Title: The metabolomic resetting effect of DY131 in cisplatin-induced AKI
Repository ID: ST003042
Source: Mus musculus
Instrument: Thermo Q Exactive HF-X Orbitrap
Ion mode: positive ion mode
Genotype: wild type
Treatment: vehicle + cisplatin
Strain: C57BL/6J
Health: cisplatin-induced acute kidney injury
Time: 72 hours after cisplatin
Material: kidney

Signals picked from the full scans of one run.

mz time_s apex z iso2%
420.2 463 1.3e5 - -
199.1 463 5.5e4 - -
146.1 463 5.1e4 - -
268.1 463 3.9e4 - -
107.1 463 2.3e4 - -
191.1 463 2.2e4 - -
119.1 463 1.9e4 - -
454.1 463 1.7e4 - -
204.1 464 2.8e5 - -
138.1 464 2.1e5 - -
143.1 464 1.9e5 - -
282.1 464 1.7e5 - -
511.1 464 1.5e5 - -
546.2 464 1.3e5 1 -
290.1 464 6.9e4 - -
563.2 464 4.5e4 - -
528.2 464 4.3e4 - -
230.1 464 3.7e4 - -
210.0 464 3.3e4 - -
179.1 464 2.0e4 - -
423.0 465 1.5e5 1 -
398.1 465 1.3e5 - -
225.2 465 1.1e5 - -
465.1 465 7.0e4 - -
239.1 465 5.3e4 - -
228.2 465 3.3e4 - -
408.2 465 2.8e4 - -
483.1 465 2.8e4 - -
217.1 465 2.6e4 - -
441.1 465 2.3e4 - -
151.1 465 2.2e4 - -
82.1 465 1.8e4 - -
189.1 465 1.6e4 - -
278.0 465 1.6e4 - -
118.1 466 2.1e5 - -
202.1 466 8.7e4 - -
256.3 466 5.7e4 - -
236.1 466 5.0e4 - -
192.0 466 4.9e4 - -
200.1 466 3.1e4 - -
